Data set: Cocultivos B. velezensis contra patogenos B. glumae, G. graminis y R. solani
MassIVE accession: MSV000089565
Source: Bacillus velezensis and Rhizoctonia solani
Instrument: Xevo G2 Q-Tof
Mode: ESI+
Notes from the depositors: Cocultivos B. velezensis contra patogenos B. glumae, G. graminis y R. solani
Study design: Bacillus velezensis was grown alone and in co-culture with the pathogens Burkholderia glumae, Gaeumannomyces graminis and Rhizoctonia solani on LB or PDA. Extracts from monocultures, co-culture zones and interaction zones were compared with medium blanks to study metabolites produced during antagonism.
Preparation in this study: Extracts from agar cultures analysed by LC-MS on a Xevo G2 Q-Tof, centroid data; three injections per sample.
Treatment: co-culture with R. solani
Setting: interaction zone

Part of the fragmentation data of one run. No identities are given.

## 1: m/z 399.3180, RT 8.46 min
peak_mz;Abundance
73.086;295
77.043;1416
94.088;763
95.088;1059
96.008;972
109.104;295
121.068;394
123.122;579
124.995;493
125.003;1389
133.102;345
135.087;689
135.121;357
174.852;332
184.084;776
212.015;406
212.040;394
222.188;332
250.258;369
334.898;714
383.292;320
399.321;10000

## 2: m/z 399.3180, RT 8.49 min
peak_mz;Abundance
65.040;659
81.084;580
91.057;356
95.058;501
95.088;329
109.107;342
115.057;342
121.103;342
125.004;1094
127.112;395
128.112;448
130.048;435
149.104;356
166.070;329
184.074;984
184.086;563
188.117;751
192.096;369
254.153;435
264.273;501
283.264;461
399.317;10000

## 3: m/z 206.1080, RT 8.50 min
peak_mz;Abundance
60.975;986
69.075;493
72.051;1458
78.009;842
78.987;10000
79.989;903
80.985;452
97.958;472
102.041;1212
109.011;575
127.075;555
132.051;472
140.986;1971
146.063;743
146.070;2603
150.075;575
164.085;472
166.017;472
173.079;452

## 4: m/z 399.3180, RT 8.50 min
peak_mz;Abundance
87.039;330
91.054;379
93.078;635
95.089;537
98.986;562
105.041;318
109.105;367
117.069;318
121.103;342
144.084;476
166.071;476
179.096;953
182.928;415
184.075;342
208.067;354
240.912;1038
241.232;379
243.181;330
264.275;892
301.182;330
327.972;403
399.318;10000

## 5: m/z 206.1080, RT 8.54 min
peak_mz;Abundance
72.046;646
78.989;10000
79.994;550
83.063;598
88.023;550
100.028;550
102.041;1196
104.018;526
105.075;933
108.005;837
109.013;2177
120.054;2249
124.094;2345
128.049;622
146.070;3708
150.069;646
150.111;694
161.099;670
164.074;765
165.079;550
192.073;646
196.803;622

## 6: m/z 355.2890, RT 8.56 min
peak_mz;Abundance
67.057;4126
73.018;2817
77.040;3523
81.070;2517
85.051;4731
91.061;2920
97.042;10000
102.050;3120
107.091;7148
109.017;2517
116.061;3020
141.898;5034
149.138;2717
153.127;2517
159.123;2517
164.882;2717
176.933;2617
190.936;2817
209.881;2517
210.949;8354
236.237;2920
256.132;2517

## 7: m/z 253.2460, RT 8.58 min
peak_mz;Abundance
79.057;384
91.058;684
98.064;10000
99.064;451
105.071;484
116.064;501
123.114;618
137.055;1335
154.087;434
164.018;384
185.140;367
194.116;518
196.084;952
196.121;2354
213.035;434

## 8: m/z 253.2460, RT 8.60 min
peak_mz;Abundance
71.081;605
88.044;583
91.057;538
96.085;516
98.065;10000
116.059;650
120.959;1479
143.085;1771
171.092;605
195.113;493
225.067;538

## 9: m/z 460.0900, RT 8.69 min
peak_mz;Abundance
169.978;208
220.991;221
250.946;337
251.951;254
252.960;468
291.976;471
292.982;2092
293.986;1008
294.986;259
305.989;1711
307.978;209
319.998;346
334.021;296
376.070;10000
377.069;1813
378.064;1095
379.063;306

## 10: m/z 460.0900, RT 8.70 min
peak_mz;Abundance
291.974;884
292.982;2036
293.985;781
294.975;263
305.988;1252
320.004;347
334.018;490
376.069;10000
377.069;1409
378.066;859
394.081;224

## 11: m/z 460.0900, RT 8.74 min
peak_mz;Abundance
222.950;260
250.948;255
252.961;356
291.973;336
292.981;1971
293.985;793
305.990;1760
306.992;263
320.000;237
334.021;294
348.072;210
376.068;10000
377.071;1412
378.068;1073

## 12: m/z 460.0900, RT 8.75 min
peak_mz;Abundance
88.954;216
169.975;222
252.963;555
291.976;723
292.979;2050
293.985;691
305.988;1140
306.995;323
320.003;424
334.020;432
376.068;10000
377.070;1300
378.062;1052
394.080;202

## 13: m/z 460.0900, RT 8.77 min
peak_mz;Abundance
209.117;272
250.945;241
251.954;223
264.977;225
291.973;535
292.982;1896
293.019;241
293.983;842
294.982;476
305.988;1523
306.991;362
307.993;232
334.023;368
376.069;10000
377.071;1577
378.066;935
394.084;345

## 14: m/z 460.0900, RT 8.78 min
peak_mz;Abundance
250.949;372
251.955;369
252.962;398
264.982;377
291.975;543
292.985;1219
293.992;490
305.990;1648
320.009;385
334.019;345
376.068;10000
377.073;1700
378.061;2050

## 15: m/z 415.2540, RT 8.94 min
peak_mz;Abundance
88.024;1775
100.023;578
116.057;10000
119.091;1197
126.128;516
128.070;598
129.109;516
131.090;557
132.095;598
145.107;887
149.952;949
159.126;804
163.079;516
172.121;2717
173.090;516
188.057;536
189.099;557
213.148;578
273.129;640
292.983;536
312.194;2021
376.095;557

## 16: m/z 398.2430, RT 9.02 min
peak_mz;Abundance
93.037;250
121.032;1274
149.028;10000
149.061;240
150.031;880
224.076;312
240.108;1510
252.072;569
266.088;1069
267.094;315
268.103;406
296.135;318

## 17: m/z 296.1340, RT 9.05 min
peak_mz;Abundance
77.043;2788
83.053;2241
111.049;6343
112.046;2001
141.080;1440
183.043;4922
194.059;1926
197.061;2261
199.080;1901
211.081;1393
222.055;1660
223.046;1760
224.074;1440
225.062;4890
226.063;1521
234.068;1721
235.066;1581
240.077;2781
248.079;2681
252.072;10000
253.075;3181
266.086;3101

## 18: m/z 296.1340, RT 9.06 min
peak_mz;Abundance
72.088;1919
83.053;3809
111.050;2198
128.054;2106
165.071;3530
166.066;2260
197.065;4397
204.096;1826
208.076;1703
210.102;3064
211.066;2186
224.075;1951
225.055;10000
238.058;3652
239.068;2167
248.068;2291
250.088;3035
252.073;7383
253.072;2354
258.115;1826
267.102;3096
296.132;3591

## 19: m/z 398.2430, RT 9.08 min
peak_mz;Abundance
121.032;1014
149.028;10000
150.031;713
224.077;274
240.108;1270
252.072;428
266.088;842
267.095;317
268.102;363
296.137;328

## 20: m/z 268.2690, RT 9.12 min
peak_mz;Abundance
79.052;345
84.087;704
86.100;9297
87.101;235
88.023;186
112.082;331
114.091;608
124.113;228
126.096;580
127.100;594
129.064;269
140.111;532
140.969;387
142.124;318
142.962;207
156.968;359
157.149;269
170.155;566
184.953;566
186.958;483
261.156;297
268.270;10000

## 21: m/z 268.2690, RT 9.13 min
peak_mz;Abundance
67.059;275
69.073;335
84.083;443
86.101;10000
87.098;570
112.080;296
140.113;371
142.128;257
148.079;300
154.132;485
170.153;493
184.177;293
224.815;221
268.271;9541

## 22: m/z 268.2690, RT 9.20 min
peak_mz;Abundance
81.073;271
84.084;305
86.101;10000
87.104;351
112.080;326
129.072;560
140.114;460
142.121;217
156.145;648
156.966;347
225.065;230
268.271;7339

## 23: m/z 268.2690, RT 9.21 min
peak_mz;Abundance
69.071;375
78.039;339
84.083;202
86.099;10000
87.100;389
93.076;202
97.975;238
109.101;209
116.068;209
122.103;209
140.105;368
140.970;368
141.123;216
142.128;677
143.132;238
143.973;267
156.146;562
164.985;202
230.146;209
250.993;418
268.269;8540

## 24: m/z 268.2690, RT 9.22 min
peak_mz;Abundance
79.058;406
84.082;350
86.100;8027
87.101;741
88.110;350
91.057;532
94.031;406
96.090;350
109.099;364
112.081;1021
127.963;406
139.959;378
140.111;2056
142.085;378
148.087;1230
156.132;775
160.095;406
170.084;895
200.209;420
207.122;615
213.067;615
268.271;10000

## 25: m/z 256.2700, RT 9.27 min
peak_mz;Abundance
78.048;767
81.070;1428
88.055;801
91.060;1986
100.079;2161
116.115;2578
117.108;836
129.058;941
129.070;906
130.130;906
131.056;836
187.991;836
192.887;941
214.145;1324
220.912;836
256.268;10000

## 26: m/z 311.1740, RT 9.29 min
peak_mz;Abundance
77.042;518
91.058;611
105.037;205
105.074;823
107.053;588
117.075;240
118.081;1204
131.088;211
133.105;445
135.048;6572
136.052;508
146.077;1505
161.101;10000
162.105;856

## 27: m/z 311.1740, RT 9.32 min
peak_mz;Abundance
77.042;488
91.057;490
92.030;214
105.073;974
107.054;654
118.082;1094
133.106;351
135.048;6318
136.051;472
146.077;1459
161.101;10000
162.103;882

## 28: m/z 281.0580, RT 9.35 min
peak_mz;Abundance
107.089;1125
109.091;1779
133.008;1370
134.099;2515
168.081;1043
179.006;1931
191.009;3252
192.100;1251
192.991;1514
194.999;981
204.991;839
205.018;3682
207.002;920
207.124;798
222.979;839
248.993;10000
250.975;4314
251.984;941
254.921;1656
266.020;920
266.999;920
278.053;961

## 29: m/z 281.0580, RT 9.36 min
peak_mz;Abundance
69.073;2849
71.089;1572
72.085;1941
77.042;2202
81.076;2703
83.090;5625
93.071;4473
95.093;2478
97.066;3586
97.104;1671
107.087;2581
111.088;1744
155.101;1769
178.971;2998
191.005;2040
205.025;4373
222.943;4128
248.992;10000
250.002;3857
250.965;2275
265.022;8086
267.013;1843

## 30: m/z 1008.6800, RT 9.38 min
peak_mz;Abundance
86.100;4319
130.055;1312
199.186;4871
201.128;3291
227.180;6216
229.123;2085
245.193;2111
283.206;1251
296.228;1838
324.222;7490
326.253;1307
328.195;4321
342.233;10000
343.235;1276
343.302;1550
437.310;5654
441.277;4749
455.319;5850
456.318;1281
568.404;2007
667.450;2297
685.462;2668
